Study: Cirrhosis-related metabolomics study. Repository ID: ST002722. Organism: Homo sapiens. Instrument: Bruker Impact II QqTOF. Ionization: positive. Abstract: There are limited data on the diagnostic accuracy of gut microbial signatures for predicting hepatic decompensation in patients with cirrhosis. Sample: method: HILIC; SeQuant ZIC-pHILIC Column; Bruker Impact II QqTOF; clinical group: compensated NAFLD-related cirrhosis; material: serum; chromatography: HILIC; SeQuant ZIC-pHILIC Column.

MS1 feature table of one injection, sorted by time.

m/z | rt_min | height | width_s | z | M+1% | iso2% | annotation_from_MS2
786.599 | 9.34 | 1.2e4 | 42 | 1 | 50 | 24 |
279.101 | 9.34 | 5.0e3 | 15 | - | - | - | C10H19N2O5S+
782.569 | 9.34 | 3.0e3 | 45 | 1 | 53 | - |
803.340 | 9.34 | 2.9e3 | 12 | 2 | 69 | - |
132.101 | 9.38 | 1.2e6 | 21 | 1 | 7 | - |
86.096 | 9.38 | 5.4e5 | 21 | 1 | 6 | - |
750.846 | 9.38 | 3.0e4 | 12 | 2 | 88 | - |
209.092 | 9.38 | 1.8e4 | 15 | 1 | 17 | - | Kynurenine, C10H12N2O3 [M+H]+
685.301 | 9.38 | 1.6e4 | 12 | 2 | 64 | - |
703.574 | 9.38 | 1.4e4 | 45 | 1 | 45 | 16 |
223.092 | 9.38 | 1.1e4 | 12 | - | - | - |
794.362 | 9.38 | 8.7e3 | 9 | 2 | 92 | - |
192.065 | 9.38 | 8.1e3 | 12 | 1 | 14 | - |
693.814 | 9.38 | 8.0e3 | 12 | 2 | 68 | - |
619.753 | 9.38 | 7.7e3 | 15 | 2 | 59 | - |
784.583 | 9.38 | 6.2e3 | 42 | 1 | 49 | - |
312.165 | 9.38 | 5.4e3 | 21 | - | - | - |
729.317 | 9.38 | 3.7e3 | 9 | 1 | 34 | - |
146.081 | 9.43 | 1.0e4 | 12 | - | - | - | C6H12NO3+
678.291 | 9.43 | 7.9e3 | 9 | - | - | - |
182.080 | 9.49 | 1.0e6 | 9 | 1 | 9 | - | C9H12NO3+
118.086 | 9.49 | 7.9e5 | 9 | 1 | 5 | - |
205.096 | 9.49 | 7.2e5 | 9 | 1 | 10 | - |
188.070 | 9.49 | 4.0e5 | 9 | 1 | 11 | - |
72.081 | 9.49 | 3.1e5 | 9 | 1 | 4 | - |
165.054 | 9.49 | 2.2e5 | 9 | - | - | - |
136.075 | 9.49 | 1.7e5 | 9 | 1 | 8 | - |
585.271 | 9.49 | 4.2e4 | 12 | 1 | 32 | 10 |
123.044 | 9.49 | 3.9e4 | 9 | - | - | - |
147.044 | 9.49 | 1.9e4 | 9 | - | - | - | C9H7O2+
812.333 | 9.49 | 1.7e4 | 12 | - | - | - |
146.059 | 9.49 | 1.7e4 | 9 | - | - | - |
119.049 | 9.49 | 1.7e4 | 9 | - | - | - |
258.110 | 9.49 | 1.6e4 | 12 | - | - | - | C8H21NO6P+
186.112 | 9.49 | 1.4e4 | 9 | - | - | - |
159.091 | 9.49 | 1.2e4 | 9 | - | - | - |
749.382 | 9.49 | 1.2e4 | 12 | - | - | - |
800.824 | 9.49 | 1.1e4 | 9 | - | - | - |
144.080 | 9.49 | 8.1e3 | 9 | - | - | - |
162.112 | 9.54 | 1.1e6 | 9 | - | - | - | C7H16NO3+
114.066 | 9.54 | 3.7e5 | 9 | - | - | - |
246.206 | 9.54 | 1.6e5 | 9 | 1 | 15 | - | C13H28NO3+
632.304 | 9.54 | 2.3e4 | 9 | - | - | - |
229.154 | 9.54 | 1.6e4 | 9 | - | - | - |
104.071 | 9.54 | 1.6e4 | 12 | - | - | - |
362.144 | 9.54 | 9.1e3 | 9 | - | - | - |
129.102 | 9.54 | 2.6e3 | 15 | - | - | - |
198.097 | 9.59 | 1.3e5 | 12 | 1 | 7 | - |
180.086 | 9.59 | 5.6e4 | 30 | - | - | - | C6H14NO5+
124.087 | 9.59 | 9.6e3 | 9 | - | - | - |
162.075 | 9.59 | 7.2e3 | 12 | - | - | - |
663.268 | 9.59 | 5.9e3 | 15 | 2 | 68 | - |
104.107 | 9.69 | 2.0e5 | 9 | - | - | - |
132.076 | 9.69 | 1.6e5 | 12 | 1 | 5 | - | Creatine, C4H9N3O2 [M+H]+
129.066 | 9.74 | 9.4e4 | 12 | 1 | 5 | - |
383.116 | 9.74 | 8.3e3 | 21 | 1 | 18 | - |
83.061 | 9.74 | 3.8e3 | 12 | - | - | - |
166.053 | 9.79 | 3.9e4 | 14 | 1 | 7 | 4 | Methionine sulfoxide, C5H11NO3S [M+H]+
203.052 | 9.79 | 3.1e4 | 23 | 1 | 8 | - |
90.055 | 9.84 | 2.8e5 | 12 | 1 | 3 | - |
163.060 | 9.84 | 2.6e4 | 30 | 1 | 8 | - |
270.119 | 9.84 | 1.4e4 | 12 | - | - | - |
145.049 | 9.84 | 1.3e4 | 17 | 1 | 11 | - |
733.331 | 9.84 | 1.1e4 | 15 | 2 | 77 | - |
85.028 | 9.84 | 5.1e3 | 30 | - | - | - |
127.039 | 9.84 | 4.5e3 | 17 | - | - | - |
181.089 | 9.84 | 3.8e3 | 30 | - | - | - |
149.026 | 9.84 | 3.1e3 | 14 | - | - | - |
74.024 | 9.84 | 3.0e3 | 14 | - | - | - |
126.102 | 9.84 | 3.0e3 | 15 | - | - | - |
116.071 | 9.88 | 5.3e3 | 20 | - | - | - |
146.092 | 9.88 | 3.5e3 | 12 | - | - | - |
169.035 | 9.93 | 3.5e4 | 12 | - | - | - |
134.081 | 9.93 | 8.4e3 | 12 | - | - | - |
120.065 | 9.98 | 2.0e5 | 12 | 1 | 5 | 1 | C4H10NO3+
74.060 | 9.98 | 3.0e4 | 15 | - | - | - |
212.095 | 9.98 | 7.6e3 | 23 | - | - | - |
102.055 | 10.03 | 2.8e4 | 15 | 1 | 6 | - |
168.076 | 10.03 | 1.5e4 | 12 | - | - | - |
169.058 | 10.13 | 1.5e4 | 12 | - | - | - |
205.129 | 10.19 | 3.6e3 | 12 | - | - | - |
293.145 | 10.22 | 4.5e3 | 12 | - | - | - | C10H21N4O6+
147.076 | 10.27 | 1.3e6 | 12 | 1 | 5 | 1 |
130.050 | 10.27 | 8.4e5 | 12 | 1 | 5 | 1 | C5H8NO3+
84.044 | 10.27 | 3.5e4 | 14 | 1 | 6 | - |
101.071 | 10.27 | 3.1e4 | 14 | 1 | 5 | - |
118.061 | 10.27 | 2.3e4 | 11 | - | - | - | C3H8N3O2+
711.069 | 10.32 | 1.5e4 | 18 | 1 | 26 | - |
605.064 | 10.32 | 1.0e4 | 18 | - | - | - |
607.061 | 10.32 | 9.8e3 | 18 | 1 | 47 | 53 |
212.095 | 10.32 | 9.4e3 | 34 | - | - | - |
198.097 | 10.32 | 9.2e3 | 21 | 1 | 11 | - |
658.066 | 10.32 | 8.1e3 | 18 | 1 | 13 | 107 |
717.061 | 10.32 | 7.8e3 | 18 | 1 | 13 | - |
709.072 | 10.32 | 7.2e3 | 18 | - | - | - |
662.061 | 10.32 | 5.8e3 | 21 | - | - | - |
793.571 | 10.32 | 4.7e3 | 15 | - | - | - |
656.069 | 10.32 | 4.7e3 | 18 | - | - | - |
499.057 | 10.32 | 4.1e3 | 18 | - | - | - |
604.066 | 10.32 | 4.1e3 | 18 | - | - | - |
664.056 | 10.32 | 3.5e3 | 18 | - | - | - |
791.571 | 10.32 | 3.2e3 | 18 | - | - | - |
497.061 | 10.32 | 3.1e3 | 21 | - | - | - |
501.054 | 10.32 | 3.0e3 | 18 | - | - | - |
795.565 | 10.32 | 2.8e3 | 15 | 1 | 78 | 32 |
179.040 | 10.32 | 2.7e3 | 21 | - | - | - |
113.108 | 10.32 | 2.7e3 | 15 | - | - | - |
552.061 | 10.32 | 2.6e3 | 18 | - | - | - |
713.067 | 10.37 | 1.7e4 | 18 | 1 | 26 | 82 |
76.039 | 10.37 | 1.3e4 | 12 | - | - | - |
219.098 | 10.37 | 8.3e3 | 12 | - | - | - | Gamma-Glutamylalanine, C8H14N2O5 [M+H]+
606.063 | 10.37 | 7.1e3 | 18 | - | - | - |
137.071 | 10.37 | 5.4e3 | 15 | - | - | - |
180.086 | 10.37 | 4.8e3 | 21 | - | - | - |
603.067 | 10.37 | 4.5e3 | 18 | - | - | - |
792.573 | 10.37 | 3.5e3 | 18 | - | - | - |
177.043 | 10.37 | 3.3e3 | 21 | - | - | - |
130.108 | 10.42 | 8.4e4 | 15 | 1 | 5 | - |
126.022 | 10.42 | 3.0e4 | 12 | - | - | - |
176.102 | 10.52 | 2.8e5 | 12 | 1 | 7 | - | Citrulline, C6H13N3O3 [M+H]+
133.060 | 10.52 | 2.2e5 | 12 | 1 | 5 | 1 |
159.076 | 10.52 | 2.0e5 | 12 | 1 | 7 | - |
87.055 | 10.52 | 2.5e4 | 12 | - | - | - |
116.034 | 10.52 | 1.2e4 | 12 | - | - | - |
113.071 | 10.52 | 1.2e4 | 12 | - | - | - |
116.071 | 10.52 | 6.1e3 | 29 | - | - | - |
175.071 | 10.52 | 5.0e3 | 15 | - | - | - |
115.086 | 10.52 | 4.8e3 | 15 | - | - | - |
70.065 | 10.52 | 3.6e3 | 12 | - | - | - |
148.060 | 10.57 | 1.2e5 | 12 | 1 | 6 | - |
102.055 | 10.57 | 1.2e4 | 12 | - | - | - |
155.042 | 10.57 | 9.4e3 | 15 | - | - | - |
88.039 | 10.57 | 5.3e3 | 27 | - | - | - |
162.075 | 10.57 | 5.2e3 | 12 | - | - | - |
106.050 | 10.62 | 5.2e4 | 12 | 1 | 5 | - |
177.087 | 10.62 | 1.2e4 | 12 | - | - | - |
276.144 | 10.62 | 4.2e3 | 20 | - | - | - |
128.032 | 10.62 | 2.8e3 | 15 | - | - | - |
276.119 | 10.67 | 4.6e4 | 9 | - | - | - | C10H18N3O6+
280.139 | 10.67 | 1.7e4 | 20 | 1 | 13 | - | C11H22NO7+
294.155 | 10.67 | 9.1e3 | 20 | 1 | 15 | - |
223.093 | 10.67 | 3.1e3 | 17 | - | - | - |
262.128 | 10.71 | 7.9e3 | 20 | 1 | 14 | - |
328.139 | 10.71 | 4.5e3 | 19 | 1 | 28 | - |
288.075 | 10.71 | 4.4e3 | 12 | - | - | - |
234.097 | 10.71 | 3.9e3 | 16 | - | - | - |
252.108 | 10.71 | 3.9e3 | 13 | - | - | - | C9H18NO7+
312.111 | 10.71 | 3.5e3 | 14 | - | - | - |
309.129 | 10.76 | 2.4e4 | 30 | 1 | 17 | 5 | C11H21N2O8+
117.114 | 10.76 | 2.9e3 | 27 | - | - | - |
134.045 | 10.81 | 1.1e4 | 13 | - | - | - | C4H7NO4 [M+H]+
187.071 | 10.87 | 4.0e3 | 8 | - | - | - |
198.097 | 10.94 | 3.9e3 | 10 | - | - | - |
203.052 | 10.98 | 5.2e3 | 10 | - | - | - |
98.975 | 11.05 | 2.9e3 | 35 | - | - | - |
133.061 | 11.18 | 3.7e3 | 10 | - | - | - |
241.031 | 12.01 | 8.1e3 | 12 | 1 | 11 | 13 | Cystine, C6H12N2O4S2 [M+H]+
157.079 | 12.30 | 3.4e3 | 50 | - | - | - |
178.058 | 12.52 | 3.0e3 | 35 | - | - | - |
170.092 | 12.61 | 7.1e3 | 46 | 1 | 13 | - | 3-methylhistidine, C7H11N3O2 [M+H]+
111.055 | 12.69 | 3.2e3 | 107 | - | - | - |
133.028 | 12.79 | 1.8e4 | 9 | - | - | - |
315.231 | 12.79 | 3.7e3 | 14 | - | - | - |
310.193 | 12.85 | 2.6e3 | 9 | - | - | - |
309.128 | 12.92 | 3.4e3 | 11 | 1 | 18 | - |
156.076 | 12.98 | 3.4e4 | 58 | 1 | 9 | - | histidine, C6H9N3O2 [M+H]+
170.092 | 13.04 | 6.6e3 | 28 | - | - | - | 3-methylhistidine, C7H11N3O2 [M+H]+
110.071 | 13.06 | 6.5e3 | 56 | - | - | - |
178.058 | 13.64 | 3.4e3 | 59 | - | - | - |
203.150 | 14.49 | 8.4e3 | 22 | 1 | 13 | - | C8H19N4O2+
189.159 | 14.57 | 3.2e3 | 17 | - | - | - |
175.144 | 14.76 | 5.1e3 | 18 | - | - | - | C8H19N2O2+
161.128 | 15.32 | 5.7e4 | 14 | 1 | 9 | 1 | N-Methyllysine, C7H16N2O2 [M+H]+
130.086 | 15.33 | 7.4e3 | 17 | - | - | - |
309.165 | 15.71 | 1.1e4 | 21 | 1 | 15 | - | fructosyl-lysine, C12H24N2O7 [M+H]+
295.149 | 15.96 | 9.4e3 | 13 | 1 | 14 | - | C11H23N2O7+
147.112 | 16.17 | 4.0e5 | 17 | 1 | 7 | 1 |
130.086 | 16.17 | 1.4e5 | 17 | 1 | 7 | 1 | C6H12NO2+
84.081 | 16.17 | 1.3e4 | 17 | 1 | 8 | - |
293.218 | 16.17 | 8.6e3 | 18 | 1 | 19 | - |
129.102 | 16.17 | 7.3e3 | 17 | - | - | - |
169.094 | 16.20 | 6.2e3 | 19 | - | - | - |
155.079 | 16.55 | 3.8e3 | 22 | - | - | - |
133.097 | 16.58 | 1.9e5 | 18 | 1 | 6 | 1 | C5H13N2O2+
116.071 | 16.58 | 1.0e5 | 18 | 1 | 6 | - |
70.065 | 16.58 | 9.0e3 | 17 | - | - | - |
265.186 | 16.58 | 7.9e3 | 19 | 1 | 15 | - | C10H25N4O4+
115.087 | 16.58 | 2.5e4 | 18 | - | - | - |
189.134 | 16.64 | 1.5e4 | 20 | 1 | 10 | - | Homoarginine, C7H16N4O2 [M+H]+
175.118 | 16.99 | 5.8e4 | 18 | - | - | - | C6H15N4O2+
176.121 | 17.08 | 4.9e3 | 17 | - | - | - |
197.100 | 17.13 | 9.1e3 | 16 | 1 | 9 | - | C6H14N4NaO2+
486.977 | 17.13 | 4.3e3 | 15 | - | - | - |
732.985 | 17.13 | 3.5e3 | 16 | - | - | - |
650.983 | 17.13 | 2.8e3 | 12 | - | - | - |
568.979 | 17.13 | 2.7e3 | 12 | - | - | - |
383.088 | 17.18 | 3.0e3 | 21 | 1 | 16 | - |
814.988 | 17.18 | 2.9e3 | 21 | - | - | - |
219.082 | 17.24 | 7.5e3 | 21 | 1 | 12 | - |
788.002 | 17.24 | 3.4e3 | 48 | - | - | - |
